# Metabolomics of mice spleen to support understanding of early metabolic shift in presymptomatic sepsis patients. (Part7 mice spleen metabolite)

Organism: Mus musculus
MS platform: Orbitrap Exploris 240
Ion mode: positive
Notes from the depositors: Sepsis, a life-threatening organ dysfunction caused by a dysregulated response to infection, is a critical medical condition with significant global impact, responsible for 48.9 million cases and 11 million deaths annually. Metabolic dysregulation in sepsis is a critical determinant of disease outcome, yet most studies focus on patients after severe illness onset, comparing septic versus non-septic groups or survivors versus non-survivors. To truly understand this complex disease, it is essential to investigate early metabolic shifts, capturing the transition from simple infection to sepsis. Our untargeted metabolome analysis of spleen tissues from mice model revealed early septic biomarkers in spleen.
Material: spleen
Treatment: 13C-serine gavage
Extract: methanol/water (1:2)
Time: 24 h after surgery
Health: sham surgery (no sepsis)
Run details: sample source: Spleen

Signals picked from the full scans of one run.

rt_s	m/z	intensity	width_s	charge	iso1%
360	613.702	3.0e5	3	-	-
360	716.057	2.8e5	3	3	73
360	823.872	2.8e5	3	-	-
360	274.212	1.1e6	3	-	-
360	251.106	3.5e5	3	-	-
360	269.096	3.5e5	3	-	-
360	359.229	2.7e5	5	-	-
360	485.539	2.6e5	3	-	-
361	219.134	2.4e6	3	-	-
361	708.404	1.5e6	3	1	38
361	229.118	1.2e6	3	-	-
361	269.111	1.2e6	3	-	-
361	576.009	9.6e5	3	3	100
361	595.016	8.9e5	3	3	78
361	201.123	8.4e5	3	-	-
361	646.716	8.3e5	3	3	114
361	371.265	6.7e5	3	-	-
361	304.187	4.7e5	2	-	-
361	289.116	4.3e5	3	-	-
361	450.215	3.6e5	3	-	-
361	187.108	3.2e5	5	-	-
361	485.289	3.2e5	3	-	-
361	702.395	2.6e5	3	-	-
361	212.092	2.6e5	3	-	-
361	324.190	2.5e5	5	-	-
362	694.734	2.7e6	3	3	101
362	302.207	8.2e5	3	-	-
362	334.140	8.0e5	3	-	-
362	345.213	5.9e5	3	-	-
362	221.095	5.8e5	2	-	-
362	521.553	5.3e5	3	-	-
362	618.343	3.6e5	2	-	-
362	521.803	3.5e5	3	-	-
362	391.729	3.2e5	3	-	-
362	373.245	2.7e5	3	-	-
362	744.087	9.6e5	3	3	139
362	104.053	8.9e5	3	-	-
362	296.158	7.3e5	3	-	-
362	310.140	6.2e5	3	-	-
362	677.327	4.2e5	3	2	78
362	452.285	3.8e5	2	-	-
362	368.229	3.5e5	3	-	-
362	795.250	2.7e5	3	-	-
363	341.206	2.4e6	3	2	36
363	257.093	2.0e6	3	-	-
363	292.133	1.8e6	3	-	-
363	596.775	9.9e5	3	2	73
363	410.227	9.3e5	2	-	-
363	218.085	8.4e5	3	-	-
363	654.357	7.5e5	3	1	35
363	189.106	5.2e5	3	-	-
363	428.786	4.3e5	3	-	-
363	661.360	4.0e5	3	-	-
363	398.719	3.3e5	4	-	-
363	377.714	3.0e5	3	-	-
363	604.367	2.9e5	3	-	-
363	364.226	2.8e5	3	-	-
363	172.079	2.7e5	3	-	-
363	541.298	2.7e5	3	-	-
363	488.320	2.6e5	3	-	-
364	516.778	2.3e6	3	2	61
364	275.100	2.2e6	3	-	-
364	350.171	1.3e6	4	1	19
364	633.359	1.2e6	3	3	122
364	260.160	1.1e6	3	-	-
364	166.086	9.3e5	3	-	-
364	681.404	7.8e5	3	1	35
364	292.171	7.4e5	3	-	-
364	499.785	5.8e5	3	2	52
364	456.766	5.3e5	3	-	-
364	629.368	5.1e5	3	2	68
364	652.701	4.8e5	3	-	-
364	583.335	4.8e5	3	-	-
364	242.150	4.2e5	3	-	-
364	440.251	3.2e5	3	-	-
364	207.113	2.9e5	3	-	-
364	700.069	1.9e6	5	3	105
364	491.260	1.2e6	3	1	30
364	116.071	9.6e5	17	-	-
364	546.304	8.4e5	3	-	-
364	638.031	7.2e5	4	3	94
364	435.271	6.6e5	3	-	-
364	817.947	6.3e5	3	2	101
364	413.240	6.2e5	4	-	-
364	407.266	5.5e5	3	1	28
364	694.376	4.6e5	3	2	79
364	416.287	4.2e5	3	-	-
364	657.372	4.2e5	3	-	-
364	344.182	3.9e5	3	-	-
364	376.724	3.5e5	2	-	-
364	742.061	3.1e5	3	-	-
364	668.374	3.0e5	3	-	-
364	490.744	2.8e5	3	-	-
364	402.234	2.7e5	3	-	-
364	189.123	2.5e5	4	-	-
364	581.017	2.5e5	3	-	-
365	302.111	2.2e6	3	-	-
365	302.219	1.9e6	3	-	-
365	543.387	1.2e6	3	1	32
365	263.103	1.1e6	3	-	-
365	347.208	8.1e5	3	-	-
365	675.726	8.0e5	3	3	99
365	464.303	6.4e5	3	-	-
365	525.803	3.5e5	3	-	-
365	556.798	3.5e5	3	-	-
365	585.822	2.9e5	3	-	-
365	331.197	2.9e5	3	-	-
365	557.049	2.8e5	3	-	-
366	378.202	1.5e6	6	1	21
366	599.391	9.5e5	3	1	35
366	743.373	9.4e5	3	1	40
366	300.199	9.2e5	4	2	38
366	371.229	5.5e5	4	-	-
366	318.148	5.3e5	4	-	-
366	419.752	4.8e5	3	-	-
366	391.724	3.0e5	3	-	-
366	584.304	2.7e5	3	-	-
366	400.184	2.7e5	4	-	-
366	409.202	2.6e5	3	-	-
366	630.863	1.9e6	3	2	70
366	603.574	1.7e6	3	2	37
366	247.165	1.5e6	3	-	-
366	354.200	1.5e6	3	-	-
366	213.160	1.4e6	3	-	-
366	603.323	1.4e6	3	2	83
366	420.911	1.4e6	3	3	61
366	804.095	1.1e6	3	3	124
366	758.407	9.0e5	3	3	132
366	532.253	8.4e5	3	2	59
366	613.298	7.6e5	3	2	58
366	314.207	6.5e5	5	-	-
366	277.118	5.3e5	3	-	-
366	560.366	5.2e5	3	-	-
366	569.309	4.6e5	3	-	-
366	435.224	4.6e5	3	-	-
366	723.744	4.1e5	2	3	72
366	483.060	3.2e5	3	-	-
366	65.205	3.2e5	3	-	-
366	416.250	2.9e5	4	-	-
366	279.080	2.6e5	3	-	-
367	699.405	1.9e6	3	3	98
367	359.265	1.8e6	6	-	-
367	892.518	1.3e6	3	-	-
367	525.056	1.1e6	3	2	42
367	892.717	1.1e6	3	-	-
367	261.144	8.7e5	3	-	-
367	524.806	8.2e5	2	2	76
367	743.933	7.9e5	3	-	-
367	892.317	7.4e5	3	1	29
367	892.918	7.4e5	3	-	-
367	743.766	5.9e5	3	3	131
367	498.741	5.0e5	3	-	-
367	893.118	4.7e5	3	-	-
367	487.324	3.5e5	3	-	-
367	545.623	3.4e5	3	3	97
367	502.287	3.3e5	3	-	-
367	639.058	3.0e5	2	-	-
368	223.108	2.3e6	3	-	-
368	310.140	1.2e6	3	-	-
368	666.382	1.2e6	3	3	95
368	225.121	7.9e5	4	-	-
368	902.518	5.6e5	3	-	-
368	313.187	5.3e5	3	-	-
368	902.717	4.8e5	3	-	-
368	892.116	4.6e5	3	-	-
368	357.213	4.5e5	5	-	-
368	387.296	4.3e5	3	-	-
368	902.918	3.6e5	3	-	-
368	185.071	1.8e6	3	-	-
368	276.134	1.6e6	3	1	18
368	132.102	1.1e6	4	-	-
368	283.176	8.2e5	3	-	-
368	640.839	7.1e5	3	-	-
368	515.330	4.4e5	3	-	-
368	463.746	4.1e5	3	-	-
368	419.243	3.8e5	3	-	-
368	902.318	3.6e5	3	-	-
368	171.113	3.2e5	3	-	-
368	407.230	2.8e5	3	-	-
368	551.804	2.5e5	3	-	-
369	579.275	2.5e6	3	-	-
369	159.065	2.5e6	4	1	8
369	387.272	2.3e6	3	1	15
369	284.101	2.0e6	3	-	-
369	492.281	1.3e6	3	-	-
369	227.079	9.9e5	3	-	-
369	159.092	9.7e5	3	-	-
369	490.266	5.1e5	3	-	-
369	602.333	5.1e5	3	-	-
369	414.236	5.0e5	3	3	47
369	636.375	4.7e5	2	-	-
369	433.302	4.1e5	3	-	-
369	314.181	4.0e5	3	-	-
369	707.736	3.9e5	3	3	116
369	305.022	3.9e5	3	-	-
369	297.154	3.8e5	3	-	-
369	701.721	3.7e5	3	-	-
369	661.337	3.3e5	2	-	-
369	764.275	2.8e5	3	-	-
369	401.239	2.6e5	3	-	-
